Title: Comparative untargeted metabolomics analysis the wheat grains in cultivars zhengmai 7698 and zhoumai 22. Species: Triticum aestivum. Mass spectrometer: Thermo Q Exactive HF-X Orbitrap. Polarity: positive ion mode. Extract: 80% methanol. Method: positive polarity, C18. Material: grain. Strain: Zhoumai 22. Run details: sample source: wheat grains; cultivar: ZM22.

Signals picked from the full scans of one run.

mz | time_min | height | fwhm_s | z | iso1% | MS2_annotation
617.512 | 11.19 | 1.5e8 | 15 | - | - | C39H69O5+
671.485 | 11.20 | 1.1e8 | 6 | 1 | 43 |
961.585 | 11.21 | 1.5e8 | 6 | 1 | 57 |
891.704 | 11.23 | 8.8e7 | 19 | 1 | 59 |
801.548 | 11.24 | 8.9e8 | 7 | 1 | 50 |
641.511 | 11.24 | 2.7e8 | 12 | 1 | 43 |
329.242 | 11.24 | 4.0e7 | 5 | 1 | 20 |
639.495 | 11.27 | 4.1e8 | 10 | 1 | 43 |
762.504 | 11.31 | 6.2e7 | 12 | 1 | 45 |
673.501 | 11.32 | 3.5e8 | 5 | 1 | 43 |
306.279 | 11.32 | 5.7e7 | 15 | - | - | C20H36NO+
587.548 | 11.36 | 3.2e8 | 11 | 1 | 39 |
334.308 | 11.36 | 1.4e8 | 5 | 1 | 21 |
565.566 | 11.36 | 6.9e7 | 12 | - | - | C36H73N2O2+
312.326 | 11.37 | 1.6e8 | 5 | 1 | 21 |
619.526 | 11.37 | 4.0e7 | 21 | 1 | 42 |
784.486 | 11.37 | 3.7e7 | 11 | 1 | 48 |
149.012 | 11.40 | 1.0e8 | 5 | - | - |
817.544 | 11.42 | 3.0e7 | 5 | 1 | 45 |
780.551 | 11.44 | 2.3e8 | 9 | 1 | 46 | C42H80NNaO8P+
637.480 | 11.45 | 4.9e7 | 9 | 1 | 42 |
133.035 | 11.47 | 1.3e8 | 18 | - | - |
758.569 | 11.48 | 5.8e8 | 12 | 1 | 46 | PC 34:2, C42H80NO8P [M+H]+
965.617 | 11.48 | 5.3e7 | 8 | 1 | 55 |
615.580 | 11.53 | 3.0e7 | 17 | 1 | 46 |
360.323 | 11.55 | 4.4e8 | 5 | 1 | 24 |
338.342 | 11.55 | 2.1e8 | 5 | 1 | 26 |
422.294 | 11.56 | 1.2e8 | 6 | 1 | 26 |
150.016 | 11.60 | 7.3e7 | 6 | - | - |
134.996 | 11.61 | 1.8e8 | 7 | - | - |
398.762 | 11.61 | 1.4e8 | 17 | 2 | 47 |
134.996 | 11.65 | 2.2e8 | 3 | - | - |
133.035 | 11.65 | 9.7e7 | 2 | - | - |
431.715 | 11.66 | 3.2e7 | 19 | 2 | 50 |
377.761 | 11.67 | 5.8e7 | 10 | 2 | 45 |
738.549 | 11.68 | 3.4e7 | 9 | 1 | 45 |
264.954 | 11.69 | 9.5e7 | 19 | - | - |
376.902 | 11.69 | 7.9e7 | 17 | 1 | 8 |
150.016 | 11.70 | 9.7e7 | 8 | - | - |
408.928 | 11.70 | 4.8e7 | 18 | - | - |
506.860 | 11.70 | 3.3e7 | 15 | 1 | 10 |
246.944 | 11.71 | 5.0e8 | 19 | 1 | 5 |
474.833 | 11.72 | 3.1e7 | 15 | 1 | 9 |
134.996 | 11.73 | 2.4e8 | 5 | - | - |
214.918 | 11.73 | 7.9e7 | 17 | 1 | 4 |
117.989 | 11.73 | 4.6e7 | 15 | - | - |
278.970 | 11.74 | 3.3e8 | 20 | 1 | 6 |
103.978 | 11.74 | 4.9e7 | 20 | - | - |
135.033 | 11.75 | 1.8e8 | 22 | - | - |
103.007 | 11.75 | 1.7e8 | 19 | - | - |
136.004 | 11.75 | 1.1e8 | 22 | - | - |
121.017 | 11.76 | 9.3e7 | 15 | - | - |
399.770 | 11.76 | 4.7e7 | 12 | 2 | 52 |
479.220 | 11.77 | 4.9e7 | 18 | 2 | 48 |
151.005 | 11.81 | 1.2e8 | 4 | - | - |
132.958 | 11.81 | 7.2e7 | 4 | - | - |
121.017 | 11.82 | 8.3e7 | 3 | - | - |
132.958 | 11.85 | 7.8e7 | 6 | - | - |
118.979 | 11.86 | 1.7e8 | 10 | - | - |
121.017 | 11.86 | 6.1e7 | 5 | - | - |
117.990 | 11.87 | 2.9e7 | 4 | - | - |
118.980 | 11.88 | 1.5e8 | 2 | - | - |
